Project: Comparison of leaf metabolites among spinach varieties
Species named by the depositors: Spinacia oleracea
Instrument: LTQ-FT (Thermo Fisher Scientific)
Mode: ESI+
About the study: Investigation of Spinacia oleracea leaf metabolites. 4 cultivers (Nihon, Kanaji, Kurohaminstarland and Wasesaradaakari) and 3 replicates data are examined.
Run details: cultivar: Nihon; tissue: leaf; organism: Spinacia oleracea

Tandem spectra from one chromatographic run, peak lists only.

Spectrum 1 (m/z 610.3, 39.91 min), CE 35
195.2 14
196.2 4
236.2 6
337.2 4
365.2 11
366.2 15
368.3 9
369.1 10
397.2 67
398.2 100
436.3 10
437.2 13
448.2 67
449.2 95
577.3 6
578.2 38
592.3 4
593.2 4

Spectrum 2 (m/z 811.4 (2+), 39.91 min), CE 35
666.2 17
666.9 6
680.3 79
722.9 23
728.0 7
736.8 100
737.4 34
788.5 23
793.7 14
794.6 5
995.5 5
1065.5 5
1066.5 7
1164.5 7
1165.6 21
1166.6 7
1221.7 4
1222.7 7

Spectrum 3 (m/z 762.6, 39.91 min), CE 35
283.3 37
286.3 26
393.5 33
479.5 24
496.3 21
498.0 21
505.6 27
506.5 43
524.1 47
545.6 77
577.4 52
579.4 28
591.3 54
623.1 71
719.6 51
739.2 47
744.3 100
746.2 34

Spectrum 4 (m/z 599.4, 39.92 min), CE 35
203.3 13
207.2 8
221.2 100
247.1 12
287.2 14
299.2 21
313.2 9
365.4 9
373.3 9
387.2 7
391.3 36
419.4 15
427.2 20
453.3 10
507.2 34
543.3 9
563.5 8
581.5 54

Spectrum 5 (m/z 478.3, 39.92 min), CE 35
245.1 3
263.3 4
306.4 2
337.3 100
338.8 2
390.7 2
417.0 4
419.1 3
460.1 88

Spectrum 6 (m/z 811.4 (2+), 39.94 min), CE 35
666.2 14
679.8 12
680.5 51
722.8 12
723.5 6
728.5 4
736.7 100
737.4 30
788.5 17
793.5 10
1065.5 4
1066.4 7
1164.6 10
1165.6 16
1166.5 6
1221.7 3
1222.5 7
1223.5 3

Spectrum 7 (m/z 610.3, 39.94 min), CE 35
174.3 4
195.2 16
196.3 4
236.1 7
237.3 5
365.3 8
366.3 13
368.2 5
369.2 10
397.3 53
398.3 93
435.6 5
436.4 6
437.2 13
448.1 50
449.1 100
578.2 37
592.2 4

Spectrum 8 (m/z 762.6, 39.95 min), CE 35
387.2 19
467.5 21
480.4 23
497.3 100
498.6 46
504.4 29
505.3 68
506.2 30
620.4 29
621.3 39
622.4 17
639.6 25
641.4 34
697.4 32
719.3 56
720.3 40
725.9 59
727.1 32

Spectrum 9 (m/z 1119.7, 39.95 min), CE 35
505.9 18
675.7 38
769.1 18
792.7 44
881.6 34
992.5 40
1091.6 98
1103.8 100

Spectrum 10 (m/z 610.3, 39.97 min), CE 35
195.1 14
196.1 6
236.3 7
337.3 4
365.2 6
366.3 12
368.3 7
369.2 10
397.2 51
398.3 100
435.1 4
436.2 6
437.1 10
448.2 48
449.2 95
577.7 6
578.4 28
592.2 4

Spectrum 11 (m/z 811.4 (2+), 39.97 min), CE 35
666.2 11
667.1 3
680.2 41
681.0 10
722.7 10
723.5 4
727.9 4
737.0 100
738.0 4
788.5 21
793.6 8
1065.4 3
1066.4 5
1164.6 6
1165.5 15
1166.6 5
1221.6 3
1222.6 7

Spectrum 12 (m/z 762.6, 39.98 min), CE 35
382.6 15
453.2 43
478.4 100
498.1 90
505.5 17
506.3 32
547.2 21
564.4 21
577.5 38
579.6 19
585.7 18
621.2 91
621.8 15
716.0 57
719.5 82
720.3 18
721.3 39
744.1 17

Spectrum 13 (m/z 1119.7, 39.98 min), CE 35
831.3 100
914.7 48
1091.7 42

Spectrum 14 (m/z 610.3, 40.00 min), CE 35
174.2 3
195.1 15
196.2 5
236.2 8
237.1 4
365.2 7
366.2 12
368.3 9
369.3 9
397.3 62
398.2 87
435.4 5
436.2 10
437.2 9
448.2 63
449.2 100
577.3 4
578.2 34

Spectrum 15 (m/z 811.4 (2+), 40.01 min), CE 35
308.3 4
666.2 16
680.3 63
681.5 4
723.0 18
728.6 4
736.4 25
737.0 100
788.5 27
793.3 6
794.1 7
1065.5 4
1066.5 9
1164.5 10
1165.5 15
1166.5 6
1221.5 4
1222.5 8

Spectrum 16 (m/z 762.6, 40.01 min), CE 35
327.3 25
352.9 16
363.3 15
385.0 18
421.2 14
479.5 68
480.3 21
497.4 72
500.9 30
504.4 14
505.5 100
506.5 37
589.8 23
620.9 98
621.5 95
630.6 27
670.4 28
759.5 22

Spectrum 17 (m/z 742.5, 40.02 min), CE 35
601.4 100

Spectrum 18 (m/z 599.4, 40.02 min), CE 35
203.3 14
207.2 7
209.2 9
211.3 8
221.2 100
237.2 7
287.3 7
299.2 13
327.0 8
373.3 11
391.3 31
419.3 12
427.4 16
453.5 10
507.4 34
543.3 9
563.3 15
581.4 60

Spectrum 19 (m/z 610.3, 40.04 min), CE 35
195.1 17
196.2 5
236.0 9
237.3 4
365.1 9
366.2 15
368.3 9
369.2 9
397.2 72
398.3 100
435.6 5
436.2 11
437.3 8
448.2 87
449.2 99
577.4 11
578.4 40
592.2 4

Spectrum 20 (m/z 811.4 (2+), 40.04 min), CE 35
666.5 22
680.2 50
680.9 23
722.9 17
727.7 5
736.8 100
737.4 32
780.2 3
788.3 16
789.0 9
793.7 13
1065.6 3
1066.5 8
1164.7 13
1165.6 16
1166.5 7
1222.0 4
1222.6 7

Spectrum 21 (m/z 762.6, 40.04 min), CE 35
322.5 19
435.5 26
452.6 16
479.5 22
497.3 20
505.4 100
522.5 23
548.5 51
557.3 30
579.4 21
620.8 83
621.5 97
640.2 29
672.0 31
704.6 16
706.6 28
719.6 34
726.5 23

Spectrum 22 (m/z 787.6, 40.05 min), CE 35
375.4 58
398.7 74
435.6 52
469.5 44
479.3 48
504.2 100
507.4 48
510.1 88
604.5 68
642.2 42
644.4 60
646.7 70
659.3 53
660.4 37
735.3 41
754.9 58
755.7 59
769.6 51

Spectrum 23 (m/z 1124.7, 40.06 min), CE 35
864.5 2
994.9 2
995.6 7
1038.6 4
1066.0 22
1066.6 100
1096.6 5
1106.6 30

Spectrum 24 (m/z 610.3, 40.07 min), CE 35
174.1 4
195.1 14
196.2 7
236.2 7
365.2 7
366.2 10
368.2 8
369.2 10
397.2 58
398.2 100
434.2 4
436.2 7
437.2 15
448.2 73
449.3 98
577.2 7
578.2 34
592.3 5

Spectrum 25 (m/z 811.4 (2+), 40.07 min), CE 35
666.3 15
680.2 55
680.8 15
722.8 16
727.9 9
736.8 100
737.5 35
788.5 20
793.3 7
794.1 5
1065.4 5
1066.4 8
1164.6 10
1165.5 16
1166.5 8
1221.6 4
1222.5 8
1223.5 4

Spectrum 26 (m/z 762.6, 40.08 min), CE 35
359.4 30
369.2 30
479.2 26
480.5 50
495.9 29
496.6 52
497.5 78
504.5 63
505.5 82
506.3 26
524.6 35
577.0 30
621.1 100
641.0 24
698.9 34
700.6 55
726.2 84
744.1 36

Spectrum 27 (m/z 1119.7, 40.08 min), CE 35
505.1 100
1101.6 81

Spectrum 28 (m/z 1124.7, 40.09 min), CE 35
864.4 2
899.5 2
995.6 9
1038.6 3
1066.0 20
1066.6 100
1067.6 3
1096.7 4
1106.7 28

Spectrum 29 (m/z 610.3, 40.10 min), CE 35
195.1 17
196.3 6
236.2 7
237.3 5
365.3 11
366.3 8
368.2 9
369.2 8
397.2 62
398.2 92
435.0 3
436.2 9
437.2 12
448.2 66
449.2 100
577.3 11
578.3 35
592.3 4

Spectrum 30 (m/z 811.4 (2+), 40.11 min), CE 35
666.2 13
667.0 4
680.4 56
722.8 11
723.6 4
728.1 7
736.9 100
738.0 5
788.5 22
793.6 10
802.3 3
995.4 3
1065.5 5
1066.5 6
1164.7 10
1165.5 13
1166.5 4
1222.6 10

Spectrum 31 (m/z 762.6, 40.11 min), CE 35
283.3 17
418.8 15
478.5 65
479.4 18
480.3 15
496.4 36
497.6 27
498.6 14
504.7 41
621.5 100
630.4 15
695.1 30
696.8 27
702.0 25
719.1 57
721.6 51
726.1 42
744.6 34

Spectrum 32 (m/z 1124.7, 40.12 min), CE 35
995.6 9
1038.5 5
1062.7 2
1066.0 20
1066.6 100
1096.7 3
1106.6 26

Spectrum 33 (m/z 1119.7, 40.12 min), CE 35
499.0 53
503.1 55
527.8 100
763.5 78
1101.8 41

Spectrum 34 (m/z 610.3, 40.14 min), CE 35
195.2 13
196.2 6
236.3 8
237.3 4
365.2 8
366.2 14
368.3 10
369.2 10
397.2 56
398.3 87
436.1 6
437.2 10
448.2 53
449.2 100
577.3 6
578.3 34
592.2 6
593.2 6

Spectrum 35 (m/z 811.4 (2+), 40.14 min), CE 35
666.2 11
666.9 4
679.8 11
680.5 56
722.8 14
723.5 4
728.2 7
736.8 100
737.5 22
788.4 24
793.7 11
1065.4 5
1066.5 6
1164.6 8
1165.5 21
1166.5 6
1221.5 4
1222.6 8

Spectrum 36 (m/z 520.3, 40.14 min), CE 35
184.2 100
502.3 60

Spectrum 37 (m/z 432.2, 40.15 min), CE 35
266.6 5
341.9 2
386.9 3
406.0 2
415.1 100
422.7 4
425.7 3

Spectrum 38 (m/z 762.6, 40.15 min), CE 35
323.5 19
383.1 9
496.3 13
497.3 36
504.8 29
506.5 13
523.6 9
578.7 23
579.4 18
600.2 51
609.8 10
621.3 100
622.9 15
698.0 11
705.5 11
719.2 12
722.3 11
744.0 10

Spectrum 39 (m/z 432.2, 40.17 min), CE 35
414.3 9
415.0 100

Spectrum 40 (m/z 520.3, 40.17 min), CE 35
184.1 100
502.3 59

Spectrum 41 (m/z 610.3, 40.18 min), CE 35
195.1 15
196.1 6
236.2 7
237.2 3
365.2 7
366.2 14
368.2 8
369.2 10
397.2 56
398.3 99
436.1 7
437.1 11
448.2 57
449.2 100
577.2 6
578.2 36
592.3 5
593.3 4

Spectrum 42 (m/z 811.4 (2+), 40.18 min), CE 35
666.2 12
667.0 5
680.2 59
680.9 14
722.7 14
723.6 5
736.4 33
737.1 100
788.2 16
789.0 5
793.6 9
1065.5 5
1066.5 7
1164.5 8
1165.5 14
1166.5 6
1221.6 4
1222.5 7

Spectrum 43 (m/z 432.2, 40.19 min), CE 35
397.1 3
415.0 100

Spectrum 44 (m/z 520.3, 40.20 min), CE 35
184.1 100
502.3 54

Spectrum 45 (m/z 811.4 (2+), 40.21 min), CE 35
666.4 23
680.2 51
680.9 18
722.9 21
727.9 5
736.7 100
737.4 25
788.3 19
789.0 10
793.6 11
995.4 4
1065.4 4
1066.4 8
1164.5 9
1165.5 22
1166.6 6
1221.5 5
1222.5 7

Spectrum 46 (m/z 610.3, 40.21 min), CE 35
195.1 16
196.2 5
236.2 7
365.2 11
366.2 10
368.3 11
369.3 6
397.2 80
398.2 64
434.1 3
435.4 3
436.2 13
437.2 7
448.2 100
449.2 64
577.2 16
578.3 26
592.3 4

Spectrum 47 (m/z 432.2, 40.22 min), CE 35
415.0 100

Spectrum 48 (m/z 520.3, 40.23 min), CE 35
184.1 100
502.3 54

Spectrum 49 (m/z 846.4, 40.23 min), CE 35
290.4 12
308.3 9
441.4 8
530.4 8
578.2 14
588.3 7
652.2 19
683.0 13
688.7 10
715.6 69
742.0 43
771.8 79
798.8 20
800.5 100
810.7 23
812.5 12
826.9 10
829.1 16

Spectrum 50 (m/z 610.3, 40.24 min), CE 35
174.2 4
195.2 16
196.2 5
236.2 7
237.3 4
337.2 4
365.2 8
366.2 13
368.3 7
369.2 7
397.3 66
398.2 92
436.2 10
437.2 10
448.2 65
449.2 100
578.2 41
592.3 4

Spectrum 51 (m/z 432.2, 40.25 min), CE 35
295.0 2
397.3 2
414.4 12
415.1 100

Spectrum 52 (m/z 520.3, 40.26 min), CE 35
184.1 100
502.3 59

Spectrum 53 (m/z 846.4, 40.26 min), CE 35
308.2 22
479.1 47
505.6 33
557.2 35
579.4 21
590.3 70
618.6 20
620.4 20
678.4 48
701.2 49
715.8 48
716.4 63
721.1 27
726.4 54
800.6 83
803.4 31
814.4 100
823.7 57

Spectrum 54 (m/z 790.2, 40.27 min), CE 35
245.0 2
266.1 2
308.1 40
375.8 100
385.1 2
438.2 3
496.1 2
571.5 7
590.1 3
639.1 3
722.2 6
736.4 3
745.4 2
771.3 4
773.7 3

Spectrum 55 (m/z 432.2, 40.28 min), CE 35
397.2 2
415.0 100

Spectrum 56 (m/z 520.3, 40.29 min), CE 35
184.2 100
502.4 56

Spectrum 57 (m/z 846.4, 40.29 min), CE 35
478.5 29
526.3 25
541.3 23
589.5 41
620.9 33
679.9 33
697.3 35
701.4 22
702.5 27
707.0 19
715.6 64
723.2 41
736.7 30
757.7 20
772.7 100
774.4 33
799.3 21
800.5 58

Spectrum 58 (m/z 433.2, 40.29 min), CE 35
343.0 3
369.1 2
397.2 3
398.3 3
414.5 2
415.5 22
416.2 100
423.9 2

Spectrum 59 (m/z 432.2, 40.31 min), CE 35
397.2 3
414.4 11
415.1 100

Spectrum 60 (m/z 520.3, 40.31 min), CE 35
184.1 100
502.3 61

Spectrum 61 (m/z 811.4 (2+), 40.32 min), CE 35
666.5 15
680.4 72
681.4 3
722.9 18
728.1 10
736.7 100
737.5 33
788.5 24
793.7 11
794.6 4
802.0 5
995.5 3
1065.5 6
1066.5 8
1164.5 12
1165.5 18
1166.5 6
1222.5 8

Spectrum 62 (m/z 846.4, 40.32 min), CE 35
347.2 18
455.8 46
504.3 24
505.2 21
506.3 21
549.9 24
589.4 31
620.8 20
680.0 14
681.5 24
682.6 19
741.6 20
771.9 43
780.2 21
800.6 40
828.4 100
829.1 27
830.0 48

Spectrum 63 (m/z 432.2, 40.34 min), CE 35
415.0 100

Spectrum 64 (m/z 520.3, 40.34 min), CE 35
184.1 100
345.2 2
502.3 62

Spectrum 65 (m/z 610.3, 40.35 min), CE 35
174.2 3
195.1 14
196.2 7
236.2 7
365.2 8
366.2 14
368.2 7
369.3 10
397.2 56
398.3 100
435.3 3
436.2 7
437.2 10
448.3 62
449.2 99
577.5 8
578.4 34
592.2 5

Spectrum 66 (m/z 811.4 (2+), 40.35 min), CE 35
308.2 5
666.4 19
680.2 56
681.0 13
723.1 16
728.8 5
736.7 100
737.4 42
788.3 18
789.1 4
793.5 10
1065.4 6
1066.4 9
1164.5 9
1165.5 21
1166.6 4
1221.6 5
1222.6 9

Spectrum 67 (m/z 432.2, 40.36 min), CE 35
397.3 3
415.0 100

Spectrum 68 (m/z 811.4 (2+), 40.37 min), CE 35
666.2 15
680.2 57
680.9 14
723.0 18
727.7 6
728.5 5
736.7 100
737.5 46
788.3 18
789.2 8
793.5 12
1065.5 5
1066.5 12
1164.5 8
1165.5 23
1166.6 11
1221.6 6
1222.5 11

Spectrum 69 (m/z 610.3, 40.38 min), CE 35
195.2 14
196.2 5
236.2 6
237.2 4
365.3 8
366.2 12
368.2 7
369.3 9
397.2 66
398.2 100
435.3 4
436.3 12
437.2 11
448.2 59
449.2 98
577.1 6
578.2 32
593.3 4

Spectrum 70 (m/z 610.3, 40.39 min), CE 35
174.2 3
195.1 14
196.2 5
236.2 7
365.1 7
366.1 11
368.2 7
369.3 10
397.2 51
398.2 86
435.2 4
436.2 7
437.2 11
448.2 52
449.2 100
578.2 36
592.2 4
593.1 7

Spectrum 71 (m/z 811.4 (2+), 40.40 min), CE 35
666.2 16
667.1 4
680.2 59
681.0 12
722.9 15
727.9 7
736.7 100
737.5 31
788.3 20
789.0 6
793.5 11
995.4 4
1065.5 5
1066.4 7
1164.5 12
1165.5 20
1166.5 5
1222.5 8

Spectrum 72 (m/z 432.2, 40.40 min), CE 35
209.0 2
268.1 2
293.6 4
341.7 7
342.4 6
358.1 2
386.2 7
387.2 4
390.6 4
397.2 4
401.7 6
404.2 3
414.6 21
415.2 100
422.9 20

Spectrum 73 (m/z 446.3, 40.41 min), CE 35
277.1 4
281.1 4
295.2 7
397.3 5
400.0 2
415.1 100

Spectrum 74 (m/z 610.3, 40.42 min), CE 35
195.1 17
196.3 6
236.2 6
365.3 10
366.3 13
368.2 9
369.3 12
397.2 56
398.2 100
435.4 5
436.2 9
437.2 13
448.3 58
449.2 90
577.7 5
578.4 35
592.3 6
593.3 5
